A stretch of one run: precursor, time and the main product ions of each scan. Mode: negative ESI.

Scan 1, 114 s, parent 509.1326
(281.2480,100.0)  (287.1414,75.0)  (169.0982,50.0)  (255.1109,50.0)  (355.0701,50.0)  (114.0316,25.0)
(149.0587,25.0)  (158.0175,25.0)  (184.0736,25.0)  (199.0119,25.0)  (259.0423,25.0)  (311.0934,25.0)
(352.0317,25.0)

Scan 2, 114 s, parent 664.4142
(201.1086,100.0)  (509.2908,50.0)  (157.0722,25.0)  (255.2389,25.0)  (281.2362,25.0)  (287.1248,25.0)
(287.1438,25.0)  (480.3134,25.0)

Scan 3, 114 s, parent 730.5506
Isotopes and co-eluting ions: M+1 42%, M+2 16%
(714.4952,100.0)  (281.2433,70.7)  (267.2294,67.1)  (255.2321,65.2)  (253.2202,35.8)  (241.2157,20.1)
(282.2480,17.9)  (282.2621,12.4)  (715.5135,10.6)  (365.1115,9.6)  (269.2499,7.6)  (287.1438,7.6)
(254.2185,5.7)  (256.2478,5.7)

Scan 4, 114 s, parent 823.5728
(770.5712,100.0)  (281.2480,48.2)  (771.5662,20.3)  (823.5715,11.5)  (61.9896,7.0)  (773.5854,6.1)
(506.3239,4.1)  (687.5463,4.1)  (750.5335,4.1)

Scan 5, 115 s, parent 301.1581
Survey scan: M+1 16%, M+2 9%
(74.0242,100.0)  (121.0274,66.7)  (41.9979,33.3)  (91.0540,33.3)  (223.1630,33.3)  (223.1756,33.3)
(255.1647,33.3)

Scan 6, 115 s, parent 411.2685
(375.0233,100.0)  (333.2824,75.0)  (377.2825,75.0)  (353.0367,50.0)  (74.0303,25.0)  (98.0191,25.0)
(223.1798,25.0)  (242.1833,25.0)  (244.0939,25.0)  (351.2174,25.0)  (353.0658,25.0)  (354.0407,25.0)

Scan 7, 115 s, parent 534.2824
(281.2455,100.0)  (333.2901,75.0)  (149.0655,50.0)  (287.1294,50.0)  (353.0447,50.0)  (365.1167,50.0)
(377.2770,50.0)  (534.2795,50.0)  (114.0405,25.0)  (158.0280,25.0)  (168.0035,25.0)  (169.1054,25.0)
(179.0356,25.0)  (250.0550,25.0)

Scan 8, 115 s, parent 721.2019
(716.5245,100.0)  (253.2224,14.0)  (281.2431,9.4)  (255.2343,9.4)  (717.5254,8.2)

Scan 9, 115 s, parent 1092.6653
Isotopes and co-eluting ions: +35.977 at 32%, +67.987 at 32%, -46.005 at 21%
(744.5515,100.0)  (192.0487,14.4)  (742.5323,14.4)  (804.5961,14.4)  (333.0952,10.8)  (818.5704,10.8)
(818.5986,10.8)  (281.2549,7.2)  (333.0798,7.2)  (742.5016,7.2)  (742.5591,7.2)  (745.5372,7.2)
(745.5602,7.2)  (745.5871,7.2)

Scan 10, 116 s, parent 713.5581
(253.2157,100.0)  (281.2431,41.3)  (279.2249,8.1)  (279.2461,8.1)  (280.2307,8.1)  (282.2479,8.1)
(254.2161,5.4)  (255.2320,5.4)  (267.2316,5.4)  (280.3060,5.4)  (287.1342,5.4)  (349.3213,5.4)
(460.2849,5.4)  (478.2920,5.4)

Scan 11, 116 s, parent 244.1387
(113.0388,100.0)  (115.0767,100.0)

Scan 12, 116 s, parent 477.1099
(192.0467,100.0)  (287.1317,47.4)  (287.1483,47.4)  (61.9851,15.8)  (74.0073,15.8)  (114.0345,15.8)
(120.9671,15.8)  (132.0125,15.8)  (169.0907,15.8)  (171.0551,15.8)  (281.2430,15.8)  (283.2472,15.8)
(284.2531,15.8)  (289.0946,15.8)

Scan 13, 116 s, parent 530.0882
(486.1013,100.0)  (530.0848,31.2)  (457.0677,15.6)  (61.9851,7.8)  (281.2430,7.8)  (284.2674,7.8)
(287.1364,7.8)  (305.2471,7.8)  (329.0707,7.8)  (388.1041,7.8)  (406.1301,7.8)  (456.0589,7.8)
(487.0993,7.8)

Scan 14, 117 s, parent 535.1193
(282.2454,100.0)  (287.1412,56.4)  (45.0000,28.2)  (115.0375,28.2)  (281.2407,28.2)  (486.0858,28.2)
(192.0428,14.1)  (255.2297,14.1)  (355.0672,14.1)

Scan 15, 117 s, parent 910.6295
(179.0374,100.0)  (662.4017,49.2)  (180.0164,32.8)  (227.1944,32.8)  (227.2071,32.8)  (662.4740,32.8)
(716.5130,32.8)  (774.5386,32.8)  (774.5621,32.8)  (96.9633,16.4)  (129.0506,16.4)  (141.0129,16.4)
(165.0587,16.4)  (168.0636,16.4)

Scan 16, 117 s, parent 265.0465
(96.9619,100.0)  (61.9895,30.4)  (77.0429,30.4)  (121.0351,30.4)  (80.9655,15.2)

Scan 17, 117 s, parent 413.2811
(353.0525,100.0)  (375.0258,100.0)  (335.2913,66.7)  (74.0218,33.3)  (115.0390,33.3)  (129.0554,33.3)
(212.0660,33.3)  (244.0982,33.3)  (278.2747,33.3)  (333.2746,33.3)  (365.2696,33.3)  (367.3054,33.3)
(374.9932,33.3)  (379.2883,33.3)

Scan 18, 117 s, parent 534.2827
(281.2524,100.0)  (287.1388,28.6)  (78.9614,9.5)  (114.0405,9.5)  (169.0944,9.5)  (287.1579,9.5)
(309.2618,9.5)  (309.2841,9.5)  (335.2964,9.5)  (379.2965,9.5)  (391.0022,9.5)  (534.2761,9.5)

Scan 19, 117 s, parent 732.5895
(281.2524,100.0)  (287.1412,75.0)  (255.2252,50.0)  (256.2364,50.0)  (267.2269,50.0)  (269.2405,50.0)
(451.2465,50.0)  (534.2695,50.0)  (659.5081,50.0)  (715.4753,50.0)  (59.0115,25.0)  (78.9564,25.0)
(253.2156,25.0)  (268.2316,25.0)

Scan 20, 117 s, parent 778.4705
(704.5127,100.0)  (728.5426,46.7)  (704.5463,31.2)  (732.5303,31.2)  (254.2227,18.8)  (281.2454,18.8)
(303.2325,18.8)  (329.2441,18.8)  (728.5578,18.8)  (732.4961,18.8)  (255.2274,12.5)  (480.3006,12.5)
(659.5153,12.5)  (704.4642,12.5)

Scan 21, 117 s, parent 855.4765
(744.5474,100.0)  (818.5862,11.4)  (281.2501,10.7)  (745.5446,8.6)

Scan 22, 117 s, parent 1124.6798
(744.5589,100.0)  (365.1139,16.6)  (818.5862,11.2)  (281.2430,8.4)  (745.5485,8.4)  (818.5540,8.4)
(1124.6641,8.4)  (716.4905,5.6)  (745.5254,5.6)  (781.5936,5.6)  (790.5403,5.6)  (818.5179,5.6)
(855.4680,5.6)  (855.4927,5.6)

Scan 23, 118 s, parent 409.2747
(409.2764,100.0)  (110.9881,50.0)  (241.0801,50.0)

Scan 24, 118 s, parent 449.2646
(287.1387,100.0)  (169.0980,55.1)  (281.2429,55.1)  (61.9873,41.3)  (117.9569,41.3)  (174.0563,41.3)
(255.1151,41.3)  (114.0390,27.5)  (199.0196,27.5)  (243.0060,27.5)  (255.2363,27.5)  (379.3018,27.5)
(422.3676,27.5)  (74.0206,13.8)

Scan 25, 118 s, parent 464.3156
(464.3208,100.0)  (78.9601,75.0)  (281.2453,75.0)  (287.1363,75.0)  (100.9298,50.0)  (196.0376,50.0)
(117.9539,25.0)  (129.0490,25.0)  (140.0035,25.0)  (169.0943,25.0)  (224.0643,25.0)  (243.0039,25.0)
(267.2681,25.0)  (287.1482,25.0)

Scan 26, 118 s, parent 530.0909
(486.0949,100.0)  (464.3117,60.0)  (457.0675,40.0)  (180.0239,20.0)  (305.2446,20.0)  (456.0737,20.0)
(457.0796,20.0)  (464.3390,20.0)  (487.0651,20.0)  (487.0961,20.0)  (530.0846,20.0)

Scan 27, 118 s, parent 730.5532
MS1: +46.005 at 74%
(730.5538,100.0)  (714.4944,37.5)  (281.2429,33.2)  (267.2314,26.8)  (255.2341,26.1)  (253.2222,13.1)
(241.2176,6.0)  (287.1363,5.5)  (715.4976,5.1)  (365.1111,4.0)  (254.2249,2.7)  (466.3031,2.7)
(254.2114,2.0)  (269.2520,2.0)

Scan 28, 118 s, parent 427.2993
(61.9884,100.0)  (393.3144,17.2)  (349.3263,13.2)  (287.1363,7.8)  (307.2757,7.8)  (381.3049,7.8)
(392.0113,5.8)

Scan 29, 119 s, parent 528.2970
(349.3237,100.0)  (303.2324,80.0)  (61.9884,40.0)  (393.3200,40.0)  (44.9991,20.0)  (140.0035,20.0)
(140.0168,20.0)  (169.0888,20.0)  (171.0587,20.0)  (179.0392,20.0)  (205.1919,20.0)  (287.1339,20.0)
(288.1372,20.0)  (289.0945,20.0)

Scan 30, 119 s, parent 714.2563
(253.2155,100.0)  (281.2453,36.1)  (279.2318,15.8)  (690.4962,14.2)  (255.2318,10.9)  (478.2886,4.6)

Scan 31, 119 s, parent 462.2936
(462.2950,100.0)  (61.9896,33.0)  (140.0103,33.0)  (196.0378,33.0)  (152.9940,21.7)  (165.0589,21.7)
(168.0400,21.7)  (265.2576,21.7)  (274.0136,21.7)  (281.2479,21.7)  (287.1342,21.7)  (401.2435,21.7)
(59.0126,11.3)  (78.9577,11.3)

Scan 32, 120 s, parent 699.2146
(281.2503,100.0)  (287.1366,65.9)  (253.2202,64.0)  (192.0507,60.2)  (279.2274,57.8)  (365.1141,34.6)
(254.2252,33.6)  (417.2377,32.7)  (435.2519,25.1)  (280.2285,19.9)  (250.0506,15.2)  (255.2321,15.2)
(377.2799,15.2)  (289.0876,10.0)

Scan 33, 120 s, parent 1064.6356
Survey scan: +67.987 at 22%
(192.0507,100.0)  (699.5059,82.7)  (1064.6384,82.0)  (333.0850,46.0)  (289.0948,23.0)  (279.2274,15.1)
(281.2527,15.1)  (716.5248,15.1)  (61.9863,7.9)  (171.0589,7.9)  (193.0451,7.9)  (223.0183,7.9)
(252.2039,7.9)  (253.2068,7.9)

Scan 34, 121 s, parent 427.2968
(61.9896,100.0)  (349.3163,30.8)  (381.3137,20.5)  (393.3121,20.5)  (74.0219,10.3)  (111.0460,10.3)
(169.0945,10.3)  (255.1042,10.3)  (255.1154,10.3)  (287.1391,10.3)  (321.3326,10.3)  (349.2953,10.3)

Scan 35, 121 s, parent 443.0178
(397.0187,100.0)  (349.3215,50.0)  (192.0449,33.3)  (61.9896,16.7)  (134.0432,16.7)  (192.0566,16.7)
(292.2955,16.7)  (300.0578,16.7)  (327.1545,16.7)  (361.2288,16.7)  (369.1446,16.7)  (381.2972,16.7)
(393.2954,16.7)  (398.0133,16.7)

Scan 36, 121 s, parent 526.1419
(192.0469,100.0)  (329.2444,50.0)  (397.0187,50.0)  (171.0516,25.0)  (192.0644,25.0)  (287.1295,25.0)
(329.2546,25.0)  (351.2466,25.0)  (443.1853,25.0)

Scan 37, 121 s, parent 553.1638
(192.0508,100.0)  (158.0281,66.7)  (287.1414,66.7)  (114.0406,33.3)  (165.0589,33.3)  (218.0646,33.3)
(221.0126,33.3)  (328.2304,33.3)  (329.2444,33.3)  (365.1169,33.3)

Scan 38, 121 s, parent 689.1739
(253.2091,100.0)  (254.2207,53.2)  (192.0449,50.4)  (255.2277,40.3)  (256.2343,30.2)  (548.1265,30.2)
(645.4285,30.2)  (227.1989,20.1)  (228.1997,20.1)  (255.2389,20.1)  (256.2478,20.1)  (281.2456,20.1)
(282.2457,20.1)  (289.1044,20.1)

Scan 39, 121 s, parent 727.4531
(716.5099,100.0)  (253.2136,44.7)  (281.2456,22.2)  (255.2299,15.0)  (717.5334,7.6)  (282.2504,7.2)
(480.2980,4.3)

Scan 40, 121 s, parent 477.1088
(192.0488,100.0)  (74.0061,16.7)  (287.1367,13.4)  (193.0510,10.0)  (169.1018,6.7)  (171.0534,6.7)
(174.0546,6.7)  (281.2433,6.7)  (283.2735,6.7)  (335.3122,6.7)  (379.3023,6.7)

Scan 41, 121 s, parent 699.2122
(281.2456,100.0)  (192.0508,92.6)  (253.2180,88.6)  (287.1438,83.2)  (365.1089,52.0)  (417.2350,52.0)
(279.2368,31.2)  (250.0551,20.8)  (254.2118,20.8)  (255.2344,20.8)  (280.2286,20.8)  (282.2480,20.8)
(365.1196,20.8)  (435.2403,20.8)

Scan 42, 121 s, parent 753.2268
(699.5023,100.0)  (253.2136,48.8)  (703.5515,48.8)  (281.2504,36.6)  (287.1391,36.6)  (305.2523,36.6)
(365.1142,36.6)  (701.5217,36.6)  (254.2163,24.4)  (279.2227,24.4)  (304.2295,24.4)  (305.2425,24.4)
(306.2523,24.4)  (355.0701,24.4)

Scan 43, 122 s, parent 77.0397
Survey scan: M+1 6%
(59.9695,100.0)

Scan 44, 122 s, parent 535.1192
(282.2477,100.0)  (192.0486,52.5)  (288.1373,52.5)  (74.0109,31.7)  (281.2524,31.7)  (61.9928,20.8)
(255.2319,20.8)  (287.1364,20.8)  (289.1041,20.8)  (375.0367,20.8)  (107.0548,10.9)  (171.0587,10.9)
(174.0507,10.9)  (179.0317,10.9)

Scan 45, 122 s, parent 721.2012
(721.2033,100.0)  (301.2172,44.5)  (387.0916,38.9)  (302.2252,36.0)  (289.1065,25.3)  (303.2227,21.1)
(192.0486,20.0)  (287.1388,16.8)  (257.2269,11.2)  (355.0618,11.2)  (365.1192,11.2)  (437.2884,11.2)
(389.0596,8.5)  (436.2693,8.5)

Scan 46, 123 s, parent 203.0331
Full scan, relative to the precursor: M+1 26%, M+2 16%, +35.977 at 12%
(77.0429,100.0)  (121.0289,54.6)  (74.0085,14.8)  (59.0115,4.9)  (71.9928,4.9)  (100.9213,4.9)
(103.0570,4.9)  (177.0182,4.9)

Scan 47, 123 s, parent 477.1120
(192.0486,100.0)  (74.0085,24.2)  (169.0980,10.4)  (121.0304,7.0)  (138.9796,7.0)  (171.0569,7.0)
(193.0508,7.0)  (287.1245,7.0)  (287.1316,7.0)

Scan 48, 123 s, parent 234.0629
(61.9895,100.0)  (148.0379,100.0)

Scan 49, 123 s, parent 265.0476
(121.0289,100.0)  (96.9619,96.3)  (77.0429,47.3)  (61.9907,35.5)  (91.0258,23.7)  (41.9969,11.8)
(59.0147,11.8)  (80.9630,11.8)  (87.0104,11.8)  (115.0421,11.8)  (116.0692,11.8)  (175.0979,11.8)
(180.0372,11.8)

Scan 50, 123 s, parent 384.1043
(216.0811,100.0)  (59.0104,50.0)  (74.0291,50.0)  (96.9605,50.0)  (121.0289,50.0)

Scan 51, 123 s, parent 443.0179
(397.0268,100.0)  (307.2709,30.0)  (339.2524,20.0)  (443.0222,20.0)  (59.0126,10.0)  (192.0409,10.0)
(250.2394,10.0)  (253.1329,10.0)  (398.0186,10.0)  (399.2923,10.0)

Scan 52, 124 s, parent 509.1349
(287.1436,100.0)  (158.0245,75.0)  (281.2383,75.0)  (114.0360,50.0)  (169.0944,50.0)  (174.0452,50.0)
(192.0506,50.0)  (311.0733,50.0)  (355.0751,50.0)  (114.0270,25.0)  (157.0756,25.0)  (258.0525,25.0)
(286.2514,25.0)  (307.2685,25.0)

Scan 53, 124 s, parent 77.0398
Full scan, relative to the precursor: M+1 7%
(59.9663,100.0)

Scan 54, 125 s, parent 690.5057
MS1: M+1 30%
(690.4963,100.0)  (255.2319,45.7)  (227.1986,41.2)  (254.2204,14.1)  (253.2155,11.1)  (192.0466,8.7)
(168.0417,6.0)  (480.3005,6.0)  (549.1198,6.0)  (228.2036,4.5)  (452.2678,4.5)  (168.0526,3.0)
(201.1264,3.0)  (241.2154,3.0)

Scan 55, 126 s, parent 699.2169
(287.1435,100.0)  (192.0466,92.5)  (365.1191,80.2)  (281.2453,64.3)  (253.2133,28.5)  (280.2400,26.1)
(279.2248,19.6)  (254.2204,18.6)  (333.0898,17.6)  (255.2319,16.2)  (417.2459,14.0)  (250.0615,10.6)
(74.0097,9.2)  (152.9973,6.8)

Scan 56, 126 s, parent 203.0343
(77.0416,100.0)  (121.0350,30.3)  (160.8863,7.6)

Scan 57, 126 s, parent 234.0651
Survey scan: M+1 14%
(77.0428,100.0)  (121.0273,100.0)  (118.0408,50.0)  (119.0368,50.0)  (148.0361,50.0)  (162.0397,50.0)
(164.0582,50.0)  (173.0437,50.0)  (175.0587,50.0)  (191.0411,50.0)

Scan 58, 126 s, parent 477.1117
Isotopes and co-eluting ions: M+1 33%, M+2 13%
(192.0524,100.0)  (74.0060,33.9)  (281.2452,8.2)  (169.0979,6.1)  (284.2624,6.1)  (287.1458,6.1)
(78.9551,4.1)  (121.0288,4.1)  (289.1039,4.1)

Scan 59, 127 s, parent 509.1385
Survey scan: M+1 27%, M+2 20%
(287.1362,100.0)  (281.2475,46.3)  (169.0997,21.1)  (156.0294,16.9)  (192.0446,16.9)  (281.0543,16.9)
(114.0404,12.7)  (149.0568,12.7)  (152.9990,12.7)  (158.0296,12.7)  (255.1150,12.7)  (311.0755,12.7)
(355.0616,12.7)  (61.9862,8.5)

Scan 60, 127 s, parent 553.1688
(287.1410,100.0)  (158.0296,80.0)  (165.0532,80.0)  (169.1015,80.0)  (328.2426,60.0)  (149.0602,40.0)
(192.0504,40.0)  (281.2404,40.0)  (284.2458,40.0)  (355.0695,40.0)  (365.1217,40.0)  (509.2710,40.0)
(44.9981,20.0)  (255.1083,20.0)

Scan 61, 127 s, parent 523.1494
(74.0060,100.0)  (134.0300,66.7)  (71.9928,33.3)  (91.0526,33.3)  (106.0279,33.3)  (194.0379,33.3)
(283.2470,33.3)  (287.1267,33.3)

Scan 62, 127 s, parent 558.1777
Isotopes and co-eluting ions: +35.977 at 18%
(287.1434,100.0)  (114.0374,27.1)  (169.0961,27.1)  (250.0569,27.1)  (255.1217,27.1)  (211.1215,13.5)
(281.2546,13.5)  (304.2241,13.5)  (305.2444,13.5)  (365.1082,13.5)  (506.3231,13.5)

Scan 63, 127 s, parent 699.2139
(287.1434,100.0)  (192.0485,63.1)  (365.1270,45.8)  (281.2570,28.9)  (253.2176,12.5)  (279.2317,12.5)
(281.2357,12.5)  (417.2457,12.5)  (74.0060,9.4)  (254.2158,9.4)  (255.2295,9.4)  (289.0992,9.4)
(333.1025,9.4)  (78.9589,6.3)

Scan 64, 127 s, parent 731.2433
(287.1410,100.0)  (365.1136,92.7)  (281.2475,44.1)  (255.2317,32.5)  (267.2336,23.5)  (699.5011,18.9)
(250.0480,13.0)  (253.2109,10.9)  (268.2337,10.9)  (282.2594,10.9)  (158.0261,8.7)  (256.2294,8.7)
(174.0562,6.5)  (254.2181,6.5)

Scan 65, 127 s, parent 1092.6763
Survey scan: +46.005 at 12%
(880.6082,100.0)  (744.5507,87.5)  (1092.6624,85.9)  (192.0504,53.1)  (333.0871,53.1)  (121.0303,12.0)
(289.0967,12.0)  (881.5425,12.0)  (255.2295,8.0)  (731.5566,8.0)  (743.5465,8.0)  (745.5402,8.0)
(806.5933,8.0)  (881.6009,8.0)

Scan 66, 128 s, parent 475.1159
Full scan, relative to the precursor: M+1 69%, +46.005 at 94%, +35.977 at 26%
(114.0376,100.0)  (197.0365,100.0)  (287.1270,100.0)  (87.0079,50.0)  (108.9972,50.0)  (149.0569,50.0)
(169.0944,50.0)  (174.0471,50.0)  (224.0245,50.0)  (255.1153,50.0)  (281.0476,50.0)  (281.2455,50.0)
(282.2455,50.0)  (283.2592,50.0)

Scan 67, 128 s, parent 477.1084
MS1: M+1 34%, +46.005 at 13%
(192.0468,100.0)  (74.0097,21.6)  (171.0607,10.1)  (287.1437,10.1)  (78.9590,6.1)  (114.0376,4.1)
(149.0569,4.1)  (158.0280,4.1)  (169.0999,4.1)  (193.0470,4.1)  (281.2384,4.1)  (284.2699,4.1)
(289.0923,4.1)  (289.1066,4.1)

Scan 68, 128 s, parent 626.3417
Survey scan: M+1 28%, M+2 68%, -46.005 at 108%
(552.2989,100.0)  (192.0487,68.3)  (327.2230,51.2)  (283.2426,34.2)  (287.1389,34.2)  (59.0148,17.1)
(74.0061,17.1)  (121.0289,17.1)  (224.0539,17.1)  (253.2201,17.1)  (255.1131,17.1)  (417.2319,17.1)

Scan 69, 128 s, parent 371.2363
(293.2571,100.0)  (59.0148,60.0)  (74.0061,60.0)  (192.0584,60.0)  (337.2446,60.0)  (74.0267,40.0)
(325.2535,40.0)  (41.9979,20.0)  (81.9535,20.0)  (157.0017,20.0)  (174.0490,20.0)  (224.2370,20.0)
(236.2418,20.0)  (255.1131,20.0)

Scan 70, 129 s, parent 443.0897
(397.0269,100.0)  (192.0468,47.1)  (398.0355,13.2)  (74.0061,10.6)  (79.9560,5.3)  (171.0607,5.3)
(293.2595,5.3)  (300.0601,5.3)  (316.0597,5.3)  (327.1670,5.3)  (350.0308,5.3)

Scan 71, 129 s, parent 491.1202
(192.0526,100.0)  (397.0157,40.4)  (61.9896,26.9)  (74.0097,26.9)  (153.0009,26.9)  (169.0981,26.9)
(149.0604,13.5)  (171.0533,13.5)  (287.1413,13.5)  (289.0923,13.5)  (290.0104,13.5)  (311.0808,13.5)
(331.0876,13.5)  (351.2569,13.5)

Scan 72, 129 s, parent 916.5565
(744.5477,100.0)  (744.5745,64.4)  (156.9876,32.2)  (766.5391,32.2)  (59.0148,16.1)  (130.0582,16.1)
(159.0294,16.1)  (172.9921,16.1)  (185.1523,16.1)  (192.0429,16.1)  (255.2230,16.1)  (303.2400,16.1)
(716.5020,16.1)  (742.5209,16.1)

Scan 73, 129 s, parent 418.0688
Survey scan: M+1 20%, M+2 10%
(192.0485,100.0)  (74.0084,43.1)  (61.9884,24.6)  (171.0605,11.5)  (409.2649,9.6)  (277.0265,5.0)

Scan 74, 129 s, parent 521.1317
(192.0446,100.0)  (74.0096,13.8)  (171.0623,13.8)  (193.0526,9.2)  (277.0242,9.2)  (380.0957,9.2)
(521.1385,9.2)  (61.9862,4.6)  (121.0303,4.6)  (165.0532,4.6)  (255.1105,4.6)  (282.0516,4.6)
(287.1410,4.6)  (289.0896,4.6)

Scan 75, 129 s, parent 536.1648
(192.0504,100.0)  (171.0550,40.0)  (289.0896,40.0)  (61.9873,20.0)  (74.0060,20.0)  (174.0451,20.0)
(180.0313,20.0)  (202.0220,20.0)  (255.2474,20.0)  (287.1362,20.0)

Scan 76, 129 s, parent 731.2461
(287.1410,100.0)  (365.1109,67.7)  (281.2499,30.1)  (267.2336,26.3)  (255.2340,25.4)  (282.2523,17.1)
(250.0525,10.4)  (256.2429,10.4)  (268.2383,10.4)  (158.0261,8.3)  (253.2176,8.3)  (256.2317,6.2)
(149.0602,4.2)  (156.0329,4.2)

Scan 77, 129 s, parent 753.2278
(753.2217,100.0)  (731.5641,36.9)  (387.0858,29.5)  (287.1362,26.2)  (546.1206,25.2)  (365.1190,18.3)
(731.4881,18.0)  (355.0748,17.5)  (255.2317,12.1)  (267.2404,7.2)  (279.2316,7.2)  (281.2451,7.2)
(303.2274,7.2)  (305.2542,7.2)

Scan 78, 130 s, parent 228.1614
(61.9906,100.0)  (69.0127,100.0)  (79.9596,100.0)  (148.0309,100.0)  (59.0168,50.0)  (77.0391,50.0)
(167.1448,50.0)

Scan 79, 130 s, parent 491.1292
(192.0465,100.0)  (192.0582,56.4)  (290.0221,56.4)  (61.9906,42.3)  (409.2762,42.3)  (152.9973,28.2)
(74.0048,14.1)  (206.0623,14.1)  (287.1433,14.1)  (315.1956,14.1)  (371.0280,14.1)  (447.0591,14.1)
(447.1394,14.1)

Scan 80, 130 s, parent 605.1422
(303.2396,100.0)  (192.0446,66.7)  (249.0669,66.7)  (141.0495,33.3)  (201.1003,33.3)  (288.1419,33.3)
(500.2990,33.3)  (501.2077,33.3)

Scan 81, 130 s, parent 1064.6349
(1064.6368,100.0)  (333.0922,72.9)  (289.0967,71.9)  (192.0426,58.7)  (716.5200,20.3)  (74.0084,13.5)
(74.0133,6.8)  (193.0468,6.8)  (464.1178,6.8)  (605.3422,6.8)  (698.5129,6.8)  (716.4861,6.8)
(716.5576,6.8)  (923.5804,6.8)

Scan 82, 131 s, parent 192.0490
(74.0097,100.0)  (71.9940,24.8)  (117.0324,5.4)

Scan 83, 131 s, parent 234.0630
(74.0097,100.0)  (71.9916,29.4)  (147.0343,19.6)  (164.0619,19.6)  (41.0129,9.8)  (94.0454,9.8)
(95.0085,9.8)  (109.0309,9.8)  (117.0309,9.8)  (120.0216,9.8)  (121.0273,9.8)  (137.0351,9.8)
(148.0430,9.8)  (164.0223,9.8)

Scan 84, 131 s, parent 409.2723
(110.9866,100.0)  (78.9614,75.0)  (192.0525,50.0)  (59.0147,25.0)  (191.0471,25.0)  (377.2277,25.0)

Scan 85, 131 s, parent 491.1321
(409.2709,100.0)  (192.0486,60.0)  (290.0127,40.0)  (78.9564,20.0)  (110.9822,20.0)  (171.0588,20.0)
(375.0422,20.0)  (377.2441,20.0)  (410.2693,20.0)

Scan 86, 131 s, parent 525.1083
(192.0467,100.0)  (328.2352,60.0)  (74.0073,40.0)  (284.2389,40.0)  (327.2152,40.0)  (409.2794,40.0)
(136.9824,20.0)  (193.0469,20.0)  (283.2401,20.0)  (287.1245,20.0)

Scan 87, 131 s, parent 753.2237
(753.2184,100.0)  (721.1845,31.6)  (387.0999,28.8)  (287.1388,21.0)  (546.1276,19.4)  (289.0970,11.6)
(355.0910,11.6)  (365.1058,11.6)  (304.2316,9.3)  (721.4600,9.3)  (192.0467,7.0)  (303.2276,7.0)
(311.0832,7.0)  (721.4902,7.0)

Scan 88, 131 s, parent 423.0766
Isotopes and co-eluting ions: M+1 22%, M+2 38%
(192.0447,100.0)  (287.1364,56.7)  (169.0980,45.4)  (114.0390,34.1)  (149.0586,34.1)  (215.9943,22.7)
(255.1107,22.7)  (41.9960,11.4)  (61.9862,11.4)  (74.0073,11.4)  (114.0465,11.4)  (117.0385,11.4)
(132.0124,11.4)  (137.0713,11.4)

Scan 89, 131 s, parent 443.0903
(397.0128,100.0)  (192.0486,86.4)  (74.0109,24.6)  (158.0651,12.3)  (193.0489,12.3)  (255.1085,12.3)
(255.2386,12.3)  (351.2620,12.3)  (398.0157,12.3)  (41.9988,6.2)  (79.9547,6.2)  (169.0944,6.2)
(171.9899,6.2)  (174.0545,6.2)

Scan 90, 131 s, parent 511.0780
(192.0447,100.0)  (397.0267,35.5)  (74.0097,17.8)  (192.0623,17.8)  (122.9751,8.9)  (171.0606,8.9)

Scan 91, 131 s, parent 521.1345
(192.0447,100.0)  (61.9884,20.0)  (74.0037,20.0)  (171.0569,20.0)  (397.0211,20.0)  (511.2520,20.0)

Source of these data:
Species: Homo sapiens
Acquired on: ABI Sciex 6600 TripleTOF
Run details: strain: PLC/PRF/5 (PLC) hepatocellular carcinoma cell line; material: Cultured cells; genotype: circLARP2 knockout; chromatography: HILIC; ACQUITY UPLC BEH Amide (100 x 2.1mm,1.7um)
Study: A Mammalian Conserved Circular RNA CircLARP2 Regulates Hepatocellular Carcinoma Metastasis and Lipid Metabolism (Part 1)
